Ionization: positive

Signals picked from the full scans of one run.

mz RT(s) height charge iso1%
111.984 665 1.0e1 - -
186.960 665 3.3e1 - -
1016.550 665 6.1e0 1 100
184.990 666 2.5e1 - -
527.242 666 2.3e1 - -
636.199 666 2.1e1 - -
224.000 666 1.1e1 - -
130.967 666 3.0e1 - -
469.237 666 1.9e1 - -
100.014 666 8.1e0 - -
561.163 667 1.4e1 - -
144.981 667 1.0e1 - -
114.016 667 6.1e0 - -
595.299 668 1.0e1 - -
165.984 668 8.1e0 - -
291.192 668 1.7e1 - -
112.517 668 1.7e1 - -
487.250 669 4.7e1 - -
561.266 669 3.4e1 - -
278.226 669 2.6e1 - -
597.306 669 6.1e0 - -
143.964 669 1.8e1 - -
632.194 670 2.6e1 - -
982.520 670 6.1e0 - -
101.073 670 1.1e1 - -
141.000 671 1.4e1 - -
288.628 671 1.1e1 - -
114.967 671 6.1e0 - -
337.278 672 3.9e1 - -
154.997 672 1.8e1 - -
236.941 672 6.1e0 - -
523.293 672 5.2e1 - -
128.953 672 2.9e1 - -
559.176 672 1.8e1 - -
620.245 672 6.1e0 - -
452.244 673 2.3e1 - -
143.962 673 1.8e1 - -
596.305 673 1.2e1 - -
633.214 674 2.9e1 - -
100.960 674 5.1e0 - -
111.982 674 1.5e1 - -
482.329 675 2.8e1 - -
309.052 675 7.1e0 - -
498.315 675 1.4e1 - -
490.269 675 8.1e0 - -
560.393 676 1.5e1 - -
112.518 676 1.4e1 - -
580.281 676 3.2e1 - -
140.992 676 1.1e1 - -
527.245 677 4.8e1 - -
568.223 677 1.4e1 - -
356.287 677 6.1e0 - -
527.238 677 4.4e1 1 47
259.210 677 3.6e1 - -
241.888 677 1.4e1 - -
355.274 677 1.0e1 - -
110.523 677 7.1e0 - -
101.505 677 6.1e0 - -
163.990 677 5.1e0 - -
1009.526 678 3.6e1 - -
229.050 678 2.6e1 - -
241.200 678 1.6e1 - -
546.368 678 1.6e1 - -
184.989 678 2.2e1 - -
559.174 679 3.9e1 - -
128.956 679 3.3e1 - -
560.179 679 2.8e1 - -
247.058 679 1.0e1 - -
186.962 679 3.7e1 - -
354.276 679 1.9e1 - -
113.018 679 1.7e1 - -
102.087 679 8.1e0 - -
109.100 680 6.1e0 - -
480.310 680 5.1e1 - -
507.278 680 4.3e1 - -
582.267 680 7.2e0 - -
415.230 680 7.1e0 - -
580.292 681 4.6e1 - -
112.523 681 1.1e1 - -
527.250 681 3.8e1 - -
140.997 681 1.0e1 - -
531.246 681 9.1e0 - -
633.202 682 3.5e1 - -
115.969 682 1.9e1 - -
288.633 683 2.7e1 - -
130.969 683 2.5e1 - -
548.299 683 1.6e1 - -
467.113 683 1.4e1 - -
528.254 683 1.3e1 - -
278.627 684 1.5e1 - -
117.969 684 8.1e0 - -
632.200 684 2.7e1 - -
111.521 684 2.6e1 - -
288.627 684 2.5e1 - -
269.980 684 7.1e0 - -
287.632 685 3.5e1 - -
143.960 685 1.5e1 - -
452.249 685 4.2e1 - -
982.549 686 2.2e1 - -
601.269 686 2.1e1 - -
101.009 686 5.1e0 - -
128.953 686 2.6e1 - -
561.182 686 2.5e1 - -
240.104 686 2.1e1 - -
113.021 686 1.4e1 - -
311.039 686 5.3e0 - -
635.214 687 4.4e1 - -
413.212 687 1.3e1 - -
492.308 687 7.1e0 - -
641.260 687 1.3e1 - -
560.384 688 5.1e1 - -
505.265 688 4.3e1 - -
568.241 688 3.1e1 - -
543.287 688 1.7e1 - -
533.350 688 1.4e1 - -
532.361 689 5.1e1 - -
241.888 689 1.7e1 - -
101.006 689 5.1e0 - -
489.268 689 2.9e1 - -
243.209 689 1.3e1 - -
114.972 689 7.1e0 - -
532.353 690 4.3e1 - -
130.972 690 2.5e1 - -
571.251 690 2.2e1 - -
115.964 690 1.7e1 - -
336.264 690 3.2e1 - -
619.266 690 2.9e1 - -
498.331 690 1.3e1 - -
997.657 690 6.1e0 - -
538.295 691 4.0e1 - -
111.984 691 1.6e1 - -
165.992 691 1.1e1 - -
603.238 691 7.1e0 - -
370.167 691 5.1e0 - -
229.050 691 1.8e1 - -
573.254 691 1.4e1 - -
596.315 691 1.1e1 - -
101.509 691 9.1e0 - -
184.990 692 3.0e1 - -
533.378 692 1.4e1 - -
112.520 692 1.6e1 - -
410.196 692 7.1e0 - -
538.306 693 3.3e1 - -
558.181 693 2.4e1 - -
111.523 693 2.3e1 - -
130.970 693 2.1e1 - -
546.784 693 9.1e0 - -
277.135 693 8.1e0 - -
525.784 693 7.1e0 - -
114.016 693 5.8e0 - -
117.959 694 1.0e1 - -
982.534 694 9.1e0 - -
334.245 695 2.8e1 - -
143.960 695 2.1e1 - -
452.232 695 2.2e1 - -
128.956 695 2.2e1 - -
141.964 696 3.6e1 - -
115.968 696 1.9e1 - -
184.985 696 1.8e1 - -
338.279 696 1.6e1 - -
113.017 696 1.6e1 - -
287.637 696 1.4e1 - -
336.265 697 3.4e1 - -
597.305 697 3.0e1 - -
334.252 697 1.7e1 - -
504.287 697 8.1e0 - -
505.256 697 3.5e1 - -
563.192 697 1.6e1 - -
469.133 697 1.4e1 - -
532.357 698 3.0e1 - -
560.392 698 2.2e1 - -
410.200 698 9.1e0 - -
182.965 698 1.4e1 - -
982.556 698 1.2e1 - -
240.106 698 1.0e1 - -
112.518 699 1.4e1 - -
544.282 699 9.1e0 - -
140.996 699 1.6e1 - -
413.211 699 1.1e1 - -
524.282 700 1.4e1 - -
515.329 700 1.0e1 - -
1026.557 700 5.1e0 - -
354.272 701 3.2e1 - -
452.243 701 2.1e1 - -
110.524 701 6.1e0 - -
184.989 701 3.7e1 - -
471.247 701 2.9e1 - -
158.007 701 1.4e1 - -
100.012 702 1.4e1 - -
125.970 702 6.1e0 - -
261.226 702 3.9e1 - -
507.281 702 3.9e1 - -
523.300 702 3.8e1 - -
620.267 702 1.0e1 - -
128.955 703 2.4e1 - -
580.290 703 1.8e1 - -
633.200 703 1.7e1 - -
229.146 703 8.1e0 - -
261.223 703 3.8e1 - -
546.355 703 1.3e1 - -
